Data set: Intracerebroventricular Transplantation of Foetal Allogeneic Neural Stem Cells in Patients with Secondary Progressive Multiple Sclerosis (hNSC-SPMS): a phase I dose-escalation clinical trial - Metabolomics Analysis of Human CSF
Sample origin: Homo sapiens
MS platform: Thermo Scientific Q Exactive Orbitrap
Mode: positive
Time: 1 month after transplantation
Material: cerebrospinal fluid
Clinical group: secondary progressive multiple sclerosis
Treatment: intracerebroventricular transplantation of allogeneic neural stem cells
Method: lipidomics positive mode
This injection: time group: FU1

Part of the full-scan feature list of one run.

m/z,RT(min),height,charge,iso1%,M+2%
212.0805,1.21,2.3e5,-,-,-
251.0028,1.21,2.2e5,-,-,-
265.0896,1.21,2.2e5,-,-,-
192.9794,1.21,2.1e5,-,-,-
177.1249,1.21,2.0e5,-,-,-
254.0140,1.21,1.9e5,-,-,-
287.0966,1.21,1.7e5,-,-,-
170.0341,1.21,1.7e5,-,-,-
433.0624,1.21,1.5e5,-,-,-
449.0503,1.21,1.5e5,-,-,-
193.0501,1.21,1.4e5,-,-,-
288.0781,1.21,1.4e5,-,-,-
308.0253,1.21,1.4e5,-,-,-
417.1238,1.21,1.4e5,-,-,-
171.0314,1.21,1.4e5,-,-,-
290.0578,1.21,1.2e5,-,-,-
438.6122,1.21,1.1e5,-,-,-
289.0757,1.21,1.1e5,-,-,-
147.0657,1.21,9.7e4,-,-,-
125.0999,1.21,9.0e4,-,-,-
269.9774,1.21,8.8e4,-,-,-
298.2740,1.21,8.8e4,-,-,-
134.6391,1.21,8.2e4,-,-,-
247.0118,1.21,8.1e4,-,-,-
515.0659,1.21,7.8e4,-,-,-
286.0088,1.21,7.7e4,-,-,-
206.0433,1.21,7.6e4,-,-,-
268.0890,1.21,7.1e4,-,-,-
396.0696,1.21,7.0e4,-,-,-
176.9848,1.21,6.6e4,-,-,-
291.0379,1.21,6.6e4,-,-,-
291.0557,1.21,6.5e4,-,-,-
178.4748,1.21,6.2e4,-,-,-
344.0879,1.21,5.3e4,-,-,-
333.0849,1.21,5.0e4,-,-,-
308.1162,1.21,4.4e4,-,-,-
358.3029,1.21,4.3e4,-,-,-
367.2454,1.21,3.9e4,-,-,-
206.1750,1.21,3.2e4,-,-,-
433.1375,1.24,2.9e5,1,36,18
435.0546,1.24,2.6e5,1,29,-
361.0074,1.24,1.8e5,-,-,-
393.0870,1.24,1.7e5,-,-,-
397.2926,1.24,1.4e5,-,-,-
320.2557,1.24,8.9e4,-,-,-
382.0440,1.24,8.5e4,-,-,-
401.0751,1.24,8.3e4,-,-,-
237.0790,1.24,6.7e4,-,-,-
533.1387,1.24,6.5e4,-,-,-
489.0577,1.24,5.8e4,-,-,-
158.9723,1.24,4.8e4,-,-,-
327.1468,1.24,3.9e4,-,-,-
373.2944,1.26,2.3e5,1,22,-
455.2532,1.26,1.1e5,-,-,-
265.2522,1.26,9.9e4,-,-,-
390.3209,1.26,9.6e4,-,-,-
288.2529,1.26,9.4e4,-,-,-
431.3473,1.26,8.9e4,-,-,-
397.2005,1.26,6.1e4,-,-,-
299.2577,1.26,3.7e4,-,-,-
182.0317,1.26,2.7e4,-,-,-
245.1410,1.28,7.6e4,-,-,-
366.3000,1.28,4.5e4,-,-,-
294.2426,1.28,3.5e4,-,-,-
558.1710,1.28,3.4e4,-,-,-
467.2616,1.28,3.2e4,-,-,-
392.3131,1.28,3.2e4,-,-,-
328.0904,1.28,3.1e4,-,-,-
347.1209,1.28,3.0e4,-,-,-
282.0135,1.28,2.9e4,-,-,-
199.0011,1.30,6.6e4,-,-,-
367.0700,1.30,6.5e4,-,-,-
322.9896,1.30,6.5e4,-,-,-
596.2020,1.30,5.1e4,-,-,-
383.0472,1.30,3.8e4,-,-,-
597.2005,1.30,3.6e4,-,-,-
348.0387,1.30,2.4e4,-,-,-
669.2206,1.32,8.4e4,-,-,-
349.0003,1.32,5.6e4,-,-,-
284.9720,1.32,3.5e4,-,-,-
486.9956,1.32,3.4e4,-,-,-
162.0664,1.32,3.0e4,-,-,-
204.9933,1.32,2.9e4,-,-,-
307.0622,1.32,2.4e4,-,-,-
335.1251,1.34,6.6e4,-,-,-
404.9927,1.34,5.7e4,-,-,-
328.3209,1.34,4.8e4,-,-,-
575.1046,1.34,4.7e4,-,-,-
249.1846,1.34,4.4e4,-,-,-
269.2472,1.34,4.4e4,-,-,-
158.0488,1.34,4.0e4,-,-,-
330.0086,1.34,3.9e4,-,-,-
288.9918,1.34,3.4e4,-,-,-
286.9964,1.34,3.2e4,-,-,-
239.1488,1.34,2.7e4,-,-,-
431.0034,1.34,2.5e4,-,-,-
389.0152,1.36,7.7e4,1,35,-
411.0093,1.36,5.0e4,-,-,-
313.1434,1.36,4.4e4,-,-,-
274.2738,1.36,4.1e4,-,-,-
426.3685,1.36,3.9e4,-,-,-
198.9889,1.36,3.4e4,-,-,-
230.2476,1.36,3.1e4,-,-,-
183.0114,1.36,2.9e4,-,-,-
496.3393,1.38,1.1e5,-,-,-
326.0933,1.38,8.9e4,1,32,-
486.0945,1.38,7.8e4,-,-,-
244.1030,1.38,6.7e4,-,-,-
200.2008,1.38,6.4e4,-,-,-
228.2321,1.38,5.7e4,-,-,-
314.3413,1.38,5.5e4,-,-,-
390.2974,1.38,4.1e4,-,-,-
368.3157,1.38,3.6e4,-,-,-
286.0783,1.38,3.5e4,-,-,-
305.1092,1.38,3.2e4,-,-,-
331.0040,1.38,3.1e4,-,-,-
273.1672,1.38,2.3e4,-,-,-
158.1175,1.38,2.2e4,-,-,-
296.2584,1.40,8.7e4,-,-,-
279.2318,1.40,4.8e4,-,-,-
419.2619,1.40,4.0e4,-,-,-
262.1494,1.40,2.9e4,-,-,-
149.0233,1.43,1.6e5,-,-,-
301.1405,1.43,1.2e5,-,-,-
539.1278,1.43,1.1e5,-,-,-
279.1589,1.43,8.9e4,-,-,-
350.3053,1.43,7.3e4,-,-,-
205.0858,1.43,7.1e4,-,-,-
209.0809,1.43,4.9e4,-,-,-
361.1015,1.43,3.6e4,-,-,-
437.2723,1.43,3.2e4,-,-,-
290.2687,1.43,3.1e4,-,-,-
593.1568,1.43,3.1e4,-,-,-
596.2230,1.43,3.0e4,-,-,-
612.1650,1.43,2.6e4,-,-,-
577.0839,1.45,1.4e5,1,41,-
241.0858,1.45,1.4e5,-,-,-
177.0433,1.45,1.1e5,-,-,-
345.1240,1.45,9.4e4,1,34,-
522.3549,1.45,8.0e4,-,-,-
479.3193,1.45,5.7e4,-,-,-
503.1064,1.45,3.8e4,-,-,-
527.3192,1.45,3.2e4,-,-,-
762.1779,1.45,3.1e4,-,-,-
265.1679,1.45,2.8e4,-,-,-
154.0973,1.45,2.8e4,-,-,-
338.9673,1.45,2.2e4,-,-,-
561.1099,1.47,2.8e5,1,39,27
521.1177,1.47,2.3e5,1,46,25
597.1804,1.47,1.7e5,1,51,-
447.0987,1.47,1.5e5,1,39,-
354.2846,1.47,6.8e4,-,-,-
278.2476,1.47,4.7e4,-,-,-
173.1284,1.47,4.3e4,-,-,-
354.3110,1.47,3.2e4,-,-,-
471.2139,1.47,2.9e4,-,-,-
385.2431,1.49,2.7e5,-,-,-
618.1001,1.49,2.2e5,1,46,-
303.2525,1.49,2.1e5,-,-,-
487.0922,1.49,1.7e5,1,40,-
422.1328,1.49,1.3e5,-,-,-
191.1064,1.49,1.1e5,-,-,-
503.0655,1.49,4.7e4,-,-,-
438.3781,1.49,3.5e4,-,-,-
489.2245,1.49,3.3e4,-,-,-
376.3183,1.51,1.9e5,-,-,-
319.2991,1.53,1.0e5,-,-,-
633.1505,1.53,5.0e4,-,-,-
243.0709,1.55,2.7e5,-,-,-
545.1203,1.55,2.4e5,-,-,-
125.1000,1.55,2.4e5,-,-,-
133.0132,1.55,2.2e5,-,-,-
253.0159,1.55,2.1e5,-,-,-
546.1212,1.55,1.5e5,-,-,-
210.0110,1.55,1.5e5,-,-,-
482.1359,1.55,1.5e5,-,-,-
523.0673,1.55,1.4e5,-,-,-
324.9857,1.55,1.4e5,-,-,-
208.0398,1.55,1.3e5,-,-,-
268.0343,1.55,1.2e5,-,-,-
267.9977,1.55,1.2e5,-,-,-
159.0327,1.55,1.2e5,-,-,-
269.9773,1.55,1.2e5,-,-,-
438.6115,1.55,1.1e5,-,-,-
247.0118,1.55,1.1e5,-,-,-
265.0187,1.55,1.0e5,-,-,-
147.0625,1.55,1.0e5,-,-,-
178.4748,1.55,9.9e4,-,-,-
287.0064,1.55,9.3e4,-,-,-
211.9901,1.55,8.6e4,-,-,-
358.0489,1.55,7.5e4,-,-,-
177.1011,1.55,6.6e4,-,-,-
218.0699,1.55,6.2e4,-,-,-
252.0347,1.57,2.8e5,-,-,-
265.0889,1.57,2.5e5,-,-,-
161.0658,1.57,2.5e5,-,-,-
177.1250,1.57,2.4e5,-,-,-
410.3737,1.57,2.3e5,-,-,-
288.0783,1.57,2.0e5,-,-,-
285.0439,1.57,1.9e5,-,-,-
